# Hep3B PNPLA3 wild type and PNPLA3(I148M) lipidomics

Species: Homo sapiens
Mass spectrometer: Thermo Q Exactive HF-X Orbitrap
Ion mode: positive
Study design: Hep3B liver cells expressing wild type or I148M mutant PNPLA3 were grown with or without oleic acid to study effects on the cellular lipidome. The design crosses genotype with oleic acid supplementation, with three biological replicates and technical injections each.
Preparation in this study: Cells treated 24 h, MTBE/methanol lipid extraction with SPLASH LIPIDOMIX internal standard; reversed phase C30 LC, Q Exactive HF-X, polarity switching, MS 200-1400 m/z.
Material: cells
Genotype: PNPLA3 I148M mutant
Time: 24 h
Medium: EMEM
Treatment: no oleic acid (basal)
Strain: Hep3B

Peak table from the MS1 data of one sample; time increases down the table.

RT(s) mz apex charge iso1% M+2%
1169 1485.0513 6.9e5 - - -
1169 889.7681 6.3e5 - - -
1170 996.8008 6.5e6 1 67 -
1170 951.7406 3.2e6 1 78 28
1170 1565.4131 2.7e6 1 88 61
1170 863.7094 2.0e6 1 58 -
1170 1403.9961 1.8e6 1 89 35
1170 975.8090 1.5e6 - - -
1170 1548.3879 1.0e6 1 118 89
1170 887.7089 1.0e6 1 87 -
1170 1368.9882 8.2e5 1 90 -
1170 1425.9759 7.8e5 1 73 -
1170 879.6837 7.0e5 - - -
1171 369.3514 4.4e6 1 27 -
1171 1395.0060 3.6e6 1 89 43
1171 837.6935 3.2e6 - - -
1171 682.6142 1.3e6 - - -
1171 1452.9946 1.1e6 - - -
1171 516.5137 9.4e5 - - -
1171 931.9153 9.0e5 1 83 -
1171 913.7265 8.7e5 1 65 -
1171 894.8053 8.1e5 - - -
1171 960.7997 7.4e5 - - -
1172 419.3152 1.0e6 - - -
1172 977.7539 1.0e6 1 66 -
1172 888.7645 9.0e5 - - -
1172 747.6626 7.9e5 - - -
1172 1377.9793 7.6e5 - - -
1172 839.6991 6.8e5 - - -
1173 970.7852 3.0e6 1 66 -
1173 969.8362 2.6e6 1 67 30
1173 968.9164 2.2e6 1 71 -
1173 951.8832 1.9e6 1 69 -
1173 864.7622 8.6e5 1 52 -
1173 866.7779 7.8e5 - - -
1173 892.7952 6.7e5 - - -
1174 900.7396 1.5e6 - - -
1174 383.3304 1.3e6 - - -
1174 761.5872 1.0e6 - - -
1174 1430.0096 2.4e6 1 77 51
1174 838.7479 1.4e6 1 59 -
1174 1451.9881 1.4e6 - - -
1174 1250.1355 1.2e6 1 101 -
1174 688.5204 9.7e5 - - -
1174 882.8067 7.2e5 - - -
1174 984.8040 7.2e5 1 55 -
1174 1378.9835 7.0e5 - - -
1175 917.6986 4.4e6 1 58 27
1175 891.6833 4.1e6 1 68 32
1175 952.7963 3.1e6 1 52 29
1175 943.7130 1.7e6 1 64 -
1175 1456.0250 1.7e6 1 89 56
1175 1267.1603 1.5e6 1 83 -
1175 912.8006 1.4e6 1 44 -
1175 625.5183 1.1e6 - - -
1175 1024.8332 1.0e6 - - -
1176 927.7392 3.8e6 1 60 31
1176 865.6684 2.6e6 - - -
1176 1724.4795 2.0e6 - - -
1176 1723.4772 1.2e6 - - -
1176 1775.5047 1.2e6 1 111 82
1176 938.8137 1.1e6 - - -
1176 978.8118 8.6e5 - - -
1176 961.8027 7.6e5 - - -
1176 651.5344 6.4e5 - - -
1176 391.2836 6.2e5 - - -
1176 1781.4652 6.2e5 - - -
1177 1749.4907 1.6e6 - - -
1177 683.6565 1.6e6 - - -
1177 599.5021 1.3e6 - - -
1177 1751.5012 1.3e6 - - -
1177 384.3255 1.2e6 - - -
1178 951.8048 1.6e6 - - -
1178 597.4878 1.4e6 - - -
1178 1000.9028 1.2e6 - - -
1179 841.6679 6.1e6 - - -
1179 1699.4747 4.7e6 1 81 -
1179 999.8179 4.5e6 - - -
1179 1673.4597 3.4e6 1 144 -
1179 718.6456 2.9e6 1 42 -
1179 1647.4454 2.3e6 1 123 -
1180 876.7644 6.1e6 1 76 -
1180 1628.3959 4.9e6 1 120 70
1180 603.5339 4.8e6 1 44 -
1180 1654.4142 3.2e6 1 113 100
1180 702.6503 2.2e6 - - -
1180 211.6848 1.1e6 - - -
1181 839.5979 1.8e6 - - -
1181 700.6061 1.7e6 - - -
1181 205.4318 1.3e6 - - -
1181 701.5827 1.2e6 - - -
1182 520.5086 3.3e6 - - -
1182 851.7530 3.2e6 1 46 -
1182 813.9072 2.9e6 - - -
1182 827.6555 2.7e6 1 59 -
1182 788.2131 2.7e6 - - -
1182 796.7735 1.9e6 - - -
1182 205.1806 1.8e6 - - -
1182 438.3785 1.5e6 - - -
1182 1602.3770 6.2e6 1 100 62
1182 815.6521 5.3e6 1 69 -
1182 1576.3645 4.9e6 1 101 65
1182 801.3124 2.8e6 - - -
1182 825.7341 1.8e6 - - -
1182 814.9007 1.5e6 - - -
1182 205.1861 1.5e6 - - -
1182 205.4365 1.2e6 - - -
1183 214.3318 4.4e6 - - -
1183 1550.3516 2.4e6 1 107 -
1183 1619.3607 1.4e6 - - -
1184 773.6618 5.0e6 1 72 -
1184 1519.3788 3.8e6 1 134 50
1184 803.7128 1.8e6 - - -
1184 878.7706 1.6e6 - - -
1184 789.6358 1.5e6 - - -
1185 842.6708 3.2e6 1 47 -
1185 204.0977 1.1e6 - - -
1186 968.8820 1.6e6 - - -
1186 969.8334 1.1e6 - - -
1187 601.5183 6.8e6 1 45 -
1187 1701.4887 5.5e6 1 107 64
1187 687.6305 2.3e6 - - -
1187 658.5957 1.7e6 - - -
1187 1445.0202 1.4e6 - - -
1187 1422.0229 1.3e6 - - -
1187 960.8010 1.3e6 - - -
1187 830.7300 1.0e6 - - -
1187 615.4876 8.5e5 - - -
1187 1461.0500 7.5e5 - - -
1188 573.4872 8.0e6 1 44 -
1188 1725.4899 3.8e6 1 113 83
1188 903.7838 3.3e6 1 31 -
1188 927.7403 3.0e6 - - -
1188 1751.5060 2.6e6 1 121 -
1188 917.6985 2.5e6 1 61 -
1188 952.7999 1.9e6 - - -
1188 847.8513 1.7e6 - - -
1188 623.5025 1.4e6 - - -
1189 901.7247 6.6e6 1 59 -
1189 746.5627 9.6e5 - - -
1189 761.5870 8.7e5 - - -
1189 1732.4579 8.5e5 - - -
1189 875.7088 4.0e6 1 77 -
1189 1250.1348 2.8e6 1 99 61
1189 1267.1591 2.2e6 1 94 -
1189 597.4868 2.1e6 - - -
1189 854.0017 1.6e6 - - -
1189 1706.4407 1.3e6 1 98 -
1189 707.6057 1.1e6 - - -
1189 703.6541 9.5e5 - - -
1189 302.7939 9.5e5 - - -
1189 1472.0355 9.0e5 - - -
1190 729.6574 2.2e6 - - -
1190 1680.4292 2.1e6 1 91 -
1190 964.9086 1.5e6 - - -
1190 1611.4404 1.3e6 - - -
1190 840.5889 9.8e5 - - -
1191 902.7805 4.5e6 - - -
1191 874.7267 2.4e6 - - -
1191 537.4870 1.5e6 - - -
1191 986.8176 8.6e5 - - -
1191 394.3526 7.8e5 - - -
1192 723.6003 3.8e6 1 51 -
1192 1612.4454 2.1e6 - - -
1192 856.7462 1.3e6 - - -
1193 903.7405 6.7e6 1 56 -
1193 867.6831 5.0e6 1 56 26
1193 893.6989 3.8e6 1 67 32
1193 915.7408 1.6e6 1 63 -
1193 419.3152 1.4e6 - - -
1193 787.6768 1.3e6 - - -
1193 889.7249 1.1e6 - - -
1193 730.6601 1.0e6 - - -
1194 928.7948 4.2e6 1 58 21
1194 1728.5080 3.6e6 - - -
1194 954.8109 1.7e6 1 73 -
1194 829.7273 1.4e6 - - -
1194 627.5343 1.3e6 - - -
1194 565.5662 1.3e6 - - -
1194 1755.5279 1.2e6 - - -
1194 1730.5154 1.2e6 - - -
1194 890.7293 1.0e6 - - -
1194 881.3705 9.3e5 - - -
1194 218.1941 8.1e5 - - -
1194 352.2456 7.6e5 - - -
1194 218.1887 7.0e5 - - -
1194 688.5188 7.0e5 - - -
1195 1423.0369 7.1e6 1 92 42
1195 985.8793 2.8e6 - - -
1195 880.3544 1.3e6 - - -
1195 865.2814 1.2e6 - - -
1195 866.2723 8.3e5 - - -
1195 669.6250 6.4e5 - - -
1196 1449.0515 4.1e6 1 83 44
1196 599.5029 3.6e6 1 36 -
1196 969.7306 2.2e6 - - -
1196 1476.0705 2.0e6 - - -
1196 482.4048 1.8e6 - - -
1196 704.6291 1.8e6 - - -
1196 855.7419 1.6e6 - - -
